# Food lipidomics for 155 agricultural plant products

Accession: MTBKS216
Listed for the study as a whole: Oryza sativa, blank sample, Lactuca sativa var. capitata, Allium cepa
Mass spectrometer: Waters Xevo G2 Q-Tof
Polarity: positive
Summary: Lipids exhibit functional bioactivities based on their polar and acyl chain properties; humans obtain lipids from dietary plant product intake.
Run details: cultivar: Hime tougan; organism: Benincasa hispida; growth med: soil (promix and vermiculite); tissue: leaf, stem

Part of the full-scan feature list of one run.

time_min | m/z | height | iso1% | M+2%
8.35 | 921.7154 | 5.5e2 | - | -
8.35 | 920.7380 | 3.8e2 | - | -
8.37 | 992.8594 | 1.2e3 | - | -
8.37 | 902.7891 | 1.0e3 | - | -
8.37 | 713.6560 | 9.7e2 | - | -
8.37 | 797.7228 | 8.5e2 | - | -
8.37 | 679.6141 | 5.2e2 | - | -
8.37 | 151.1248 | 4.2e2 | - | -
8.37 | 836.7599 | 3.1e2 | - | -
8.38 | 673.6468 | 9.0e2 | - | -
8.38 | 155.1190 | 7.1e2 | - | -
8.38 | 972.8216 | 7.0e2 | - | -
8.38 | 114.0936 | 6.6e2 | - | -
8.38 | 782.5688 | 5.0e2 | - | -
8.38 | 774.7042 | 3.2e2 | - | -
8.39 | 690.4884 | 8.2e2 | - | -
8.39 | 699.6464 | 5.9e2 | - | -
8.39 | 713.4773 | 4.2e2 | - | -
8.39 | 704.6279 | 3.7e2 | - | -
8.40 | 752.7667 | 9.6e2 | - | -
8.40 | 450.3521 | 6.0e2 | - | -
8.40 | 715.6593 | 5.5e2 | - | -
8.40 | 207.1624 | 5.2e2 | - | -
8.41 | 451.4507 | 1.0e3 | - | -
8.41 | 139.1244 | 5.0e2 | - | -
8.41 | 461.4714 | 3.4e2 | - | -
8.41 | 792.5473 | 3.3e2 | - | -
8.42 | 860.7668 | 1.5e3 | 55 | -
8.42 | 188.9622 | 8.8e2 | - | -
8.42 | 782.5450 | 4.6e2 | - | -
8.42 | 538.4428 | 4.4e2 | - | -
8.44 | 757.7042 | 1.2e3 | - | -
8.44 | 781.7799 | 1.1e3 | - | -
8.44 | 966.8367 | 7.9e2 | - | -
8.44 | 690.5012 | 7.4e2 | 60 | -
8.44 | 480.4683 | 5.5e2 | - | -
8.44 | 301.2142 | 3.2e2 | - | -
8.45 | 810.7440 | 1.4e3 | - | -
8.45 | 996.8631 | 1.0e3 | - | -
8.45 | 1203.3275 | 9.6e2 | - | -
8.45 | 865.7846 | 5.9e2 | - | -
8.45 | 392.2896 | 5.4e2 | - | -
8.45 | 758.6971 | 5.1e2 | - | -
8.45 | 1204.3054 | 5.0e2 | - | -
8.45 | 868.8244 | 4.2e2 | - | -
8.47 | 169.1357 | 1.3e3 | - | -
8.47 | 688.4962 | 1.1e3 | - | -
8.47 | 749.6215 | 1.1e3 | - | -
8.47 | 966.8505 | 8.1e2 | - | -
8.47 | 1202.3173 | 7.8e2 | - | -
8.47 | 996.8471 | 5.9e2 | - | -
8.47 | 823.7930 | 5.2e2 | - | -
8.47 | 865.8028 | 4.4e2 | 56 | -
8.47 | 868.8087 | 4.0e2 | - | -
8.47 | 715.5105 | 3.2e2 | - | -
8.48 | 965.8281 | 5.7e2 | - | -
8.48 | 689.4803 | 4.5e2 | - | -
8.48 | 976.8217 | 3.6e2 | - | -
8.48 | 1204.3254 | 9.2e2 | 92 | -
8.48 | 1035.8949 | 8.0e2 | - | -
8.48 | 188.9576 | 7.4e2 | - | -
8.48 | 480.4853 | 4.7e2 | - | -
8.48 | 864.8001 | 4.5e2 | - | -
8.48 | 338.3407 | 3.7e2 | - | -
8.49 | 967.8463 | 4.8e2 | - | -
8.49 | 695.4677 | 4.3e2 | - | -
8.50 | 854.7243 | 8.5e2 | - | -
8.50 | 862.7765 | 4.7e2 | - | -
8.50 | 756.5359 | 3.9e2 | - | -
8.50 | 693.4477 | 3.2e2 | - | -
8.51 | 794.7699 | 1.2e3 | - | -
8.51 | 978.8570 | 5.8e2 | - | -
8.51 | 796.7660 | 4.1e2 | - | -
8.52 | 863.7861 | 5.5e2 | - | -
8.52 | 1143.3650 | 4.7e2 | - | -
8.52 | 142.1240 | 4.6e2 | - | -
8.52 | 869.7048 | 4.1e2 | - | -
8.52 | 158.1558 | 3.1e2 | - | -
8.54 | 752.7451 | 1.8e3 | 55 | -
8.54 | 729.6678 | 1.2e3 | - | -
8.54 | 451.4464 | 1.1e3 | 32 | -
8.54 | 188.9604 | 7.4e2 | - | -
8.54 | 1005.8599 | 4.9e2 | - | -
8.54 | 838.7841 | 4.5e2 | - | -
8.54 | 873.5588 | 4.2e2 | - | -
8.57 | 879.7432 | 1.8e3 | - | -
8.57 | 149.0256 | 1.1e3 | - | -
8.57 | 811.7620 | 9.8e2 | - | -
8.57 | 1004.8804 | 8.1e2 | - | -
8.57 | 904.8394 | 7.0e2 | - | -
8.57 | 139.1231 | 4.6e2 | - | -
8.57 | 762.7106 | 4.3e2 | - | -
8.57 | 803.7533 | 4.2e2 | - | -
8.57 | 854.8277 | 3.6e2 | - | -
8.57 | 895.5376 | 3.5e2 | - | -
8.59 | 990.8655 | 1.3e3 | 35 | -
8.59 | 888.7982 | 9.5e2 | - | -
8.59 | 714.5116 | 5.5e2 | - | -
8.59 | 538.4544 | 4.6e2 | - | -
8.59 | 786.5949 | 4.2e2 | - | -
